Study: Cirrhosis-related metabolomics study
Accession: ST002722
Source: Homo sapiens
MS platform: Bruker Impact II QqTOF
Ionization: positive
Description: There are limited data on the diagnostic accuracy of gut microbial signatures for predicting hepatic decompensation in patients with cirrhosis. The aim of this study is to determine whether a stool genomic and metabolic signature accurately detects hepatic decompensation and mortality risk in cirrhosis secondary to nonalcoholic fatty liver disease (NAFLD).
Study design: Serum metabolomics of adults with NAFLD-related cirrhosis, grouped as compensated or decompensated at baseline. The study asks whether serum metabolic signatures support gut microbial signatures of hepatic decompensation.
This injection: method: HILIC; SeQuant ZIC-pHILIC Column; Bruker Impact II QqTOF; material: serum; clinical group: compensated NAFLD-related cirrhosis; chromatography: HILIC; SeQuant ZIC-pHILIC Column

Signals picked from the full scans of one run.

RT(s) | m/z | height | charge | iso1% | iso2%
929 | 175.027 | 7.2e2 | - | - | -
929 | 315.235 | 5.5e2 | - | - | -
930 | 102.128 | 4.7e2 | - | - | -
931 | 125.071 | 4.7e2 | - | - | -
932 | 315.230 | 5.8e2 | - | - | -
933 | 143.054 | 5.4e2 | - | - | -
934 | 148.060 | 7.5e2 | - | - | -
935 | 81.031 | 5.4e2 | - | - | -
935 | 159.050 | 5.0e2 | - | - | -
937 | 264.217 | 6.4e2 | - | - | -
937 | 148.060 | 6.3e2 | - | - | -
938 | 143.054 | 6.2e2 | - | - | -
943 | 331.147 | 9.5e2 | - | - | -
943 | 311.201 | 6.9e2 | - | - | -
943 | 310.169 | 8.3e2 | - | - | -
944 | 189.134 | 5.4e2 | - | - | -
945 | 155.973 | 6.2e2 | - | - | -
946 | 264.217 | 5.5e2 | - | - | -
946 | 116.986 | 4.8e2 | - | - | -
947 | 133.097 | 9.6e2 | - | - | -
948 | 158.996 | 7.3e2 | - | - | -
951 | 315.231 | 7.7e2 | - | - | -
959 | 157.081 | 4.3e2 | - | - | -
959 | 110.071 | 7.7e2 | - | - | -
963 | 119.090 | 7.4e2 | - | - | -
966 | 358.199 | 8.3e2 | - | - | -
966 | 315.200 | 1.4e3 | - | - | -
966 | 212.094 | 6.6e2 | - | - | -
966 | 147.087 | 5.3e2 | - | - | -
969 | 477.270 | 1.2e3 | - | - | -
969 | 161.128 | 7.5e2 | - | - | -
969 | 645.356 | 5.1e2 | - | - | -
970 | 623.371 | 8.3e2 | - | - | -
971 | 115.087 | 5.9e2 | - | - | -
972 | 102.091 | 7.1e2 | - | - | -
974 | 294.222 | 1.2e3 | - | - | -
974 | 607.400 | 5.5e2 | - | - | -
975 | 170.095 | 7.0e2 | - | - | -
975 | 358.202 | 7.3e2 | - | - | -
976 | 101.108 | 1.0e3 | - | - | -
977 | 85.084 | 8.1e2 | - | - | -
977 | 212.094 | 7.0e2 | - | - | -
978 | 191.077 | 6.4e2 | - | - | -
984 | 158.996 | 5.5e2 | - | - | -
985 | 337.173 | 1.6e3 | - | - | -
986 | 279.202 | 1.7e3 | - | - | -
987 | 217.037 | 4.8e2 | - | - | -
990 | 311.201 | 4.5e2 | - | - | -
992 | 155.974 | 6.4e2 | - | - | -
995 | 311.202 | 5.4e2 | - | - | -
995 | 116.987 | 4.7e2 | - | - | -
999 | 190.138 | 7.2e2 | - | - | -
1002 | 435.227 | 8.7e2 | - | - | -
1002 | 287.169 | 5.9e2 | - | - | -
1002 | 177.060 | 5.6e2 | - | - | -
1003 | 155.975 | 5.2e2 | - | - | -
1004 | 266.187 | 6.8e2 | - | - | -
1004 | 217.038 | 5.5e2 | - | - | -
1006 | 158.997 | 6.6e2 | - | - | -
1006 | 332.140 | 4.7e2 | - | - | -
1007 | 311.201 | 7.0e2 | - | - | -
1007 | 337.172 | 7.3e2 | - | - | -
1008 | 116.986 | 5.8e2 | - | - | -
1008 | 102.128 | 3.9e2 | - | - | -
1009 | 131.118 | 4.5e2 | - | - | -
1011 | 155.974 | 7.8e2 | - | - | -
1013 | 83.022 | 2.3e3 | - | - | -
1013 | 177.061 | 5.2e2 | - | - | -
1014 | 264.217 | 4.9e2 | - | - | -
1014 | 177.007 | 4.9e2 | - | - | -
1015 | 315.230 | 5.3e2 | - | - | -
1020 | 349.231 | 1.5e3 | - | - | -
1020 | 127.097 | 5.9e2 | - | - | -
1020 | 82.027 | 8.5e2 | - | - | -
1022 | 292.197 | 1.7e3 | - | - | -
1022 | 130.098 | 1.7e3 | - | - | -
1022 | 158.995 | 6.9e2 | - | - | -
1023 | 140.068 | 1.5e3 | - | - | -
1023 | 158.093 | 5.6e2 | - | - | -
1027 | 344.985 | 9.1e2 | - | - | -
1030 | 739.996 | 2.3e3 | - | - | -
1030 | 896.993 | 2.0e3 | - | - | -
1030 | 698.990 | 1.9e3 | - | - | -
1030 | 179.090 | 1.9e3 | - | - | -
1030 | 740.497 | 7.7e2 | - | - | -
1030 | 733.989 | 6.2e2 | - | - | -
1033 | 629.100 | 2.0e3 | - | - | -
1033 | 623.997 | 1.9e3 | - | - | -
1033 | 301.086 | 1.7e3 | - | - | -
1033 | 780.994 | 1.6e3 | - | - | -
1033 | 904.001 | 1.4e3 | - | - | -
1033 | 821.996 | 1.4e3 | - | - | -
1033 | 706.500 | 1.4e3 | - | - | -
1033 | 177.061 | 1.0e3 | - | - | -
1033 | 82.035 | 8.0e2 | - | - | -
1033 | 904.499 | 5.0e2 | - | - | -
1036 | 747.504 | 1.7e3 | - | - | -
1036 | 465.092 | 1.7e3 | - | - | -
1036 | 944.998 | 9.5e2 | - | - | -
1036 | 777.060 | 6.5e2 | - | - | -
